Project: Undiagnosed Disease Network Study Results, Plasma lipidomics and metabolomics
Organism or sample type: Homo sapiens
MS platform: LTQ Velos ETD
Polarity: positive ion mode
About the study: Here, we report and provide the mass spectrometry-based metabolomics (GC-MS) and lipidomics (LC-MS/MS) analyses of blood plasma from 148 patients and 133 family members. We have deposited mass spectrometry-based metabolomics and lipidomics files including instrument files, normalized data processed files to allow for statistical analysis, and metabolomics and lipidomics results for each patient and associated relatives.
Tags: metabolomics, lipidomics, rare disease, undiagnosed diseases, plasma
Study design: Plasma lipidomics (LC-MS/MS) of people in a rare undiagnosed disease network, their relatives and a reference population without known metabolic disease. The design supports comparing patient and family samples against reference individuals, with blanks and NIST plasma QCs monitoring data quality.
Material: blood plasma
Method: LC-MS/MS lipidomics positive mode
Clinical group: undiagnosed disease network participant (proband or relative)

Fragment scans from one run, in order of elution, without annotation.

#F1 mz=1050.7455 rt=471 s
|mass|relative abundance|
|---|---|
|504.331|16|
|511.387|15|
|522.354|96|
|528.690|5|
|529.421|100|
|536.350|7|
|543.406|8|
|625.449|32|
|632.470|32|

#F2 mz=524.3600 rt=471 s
|mass|relative abundance|
|---|---|
|184.071|20|
|185.090|9|
|186.069|6|
|505.415|23|
|506.383|100|

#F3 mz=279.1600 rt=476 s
|mass|relative abundance|
|---|---|
|149.019|23|
|151.081|6|
|165.067|5|
|181.135|4|
|195.114|7|
|205.059|100|
|209.131|8|
|223.218|6|
|261.220|31|

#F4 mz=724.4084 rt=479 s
|mass|relative abundance|
|---|---|
|393.082|5|
|525.178|16|
|581.242|100|
|637.304|44|

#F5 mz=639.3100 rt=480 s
|mass|relative abundance|
|---|---|
|337.023|6|
|338.027|6|
|393.086|6|
|394.089|11|
|395.091|11|
|471.122|4|
|526.183|17|
|527.186|37|
|582.246|24|
|583.249|100|
|639.312|10|

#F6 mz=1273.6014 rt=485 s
|mass|relative abundance|
|---|---|
|393.088|7|
|525.182|20|
|581.242|100|
|637.307|20|

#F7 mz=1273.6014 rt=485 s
|mass|relative abundance|
|---|---|
|525.203|13|
|581.256|41|
|637.353|100|

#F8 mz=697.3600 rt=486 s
|mass|relative abundance|
|---|---|
|637.340|100|
|638.356|35|
|659.350|17|

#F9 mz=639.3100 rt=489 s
|mass|relative abundance|
|---|---|
|393.087|5|
|394.089|8|
|395.092|7|
|526.184|14|
|527.186|30|
|582.246|20|
|583.249|100|
|639.312|15|

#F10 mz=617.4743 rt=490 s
|mass|relative abundance|
|---|---|
|337.210|16|
|338.196|2|
|339.195|11|
|599.424|1|
|617.480|100|

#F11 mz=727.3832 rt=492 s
|mass|relative abundance|
|---|---|
|369.182|32|
|557.205|15|
|613.269|74|
|669.331|100|
|670.336|5|
|727.394|7|

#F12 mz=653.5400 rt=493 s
|mass|relative abundance|
|---|---|
|100.108|36|
|144.126|35|
|148.844|40|
|163.145|39|
|226.830|44|
|274.891|38|
|317.335|47|
|368.974|40|
|369.181|62|
|392.286|42|
|405.463|50|
|526.160|51|
|542.207|42|
|598.263|100|
|637.305|91|
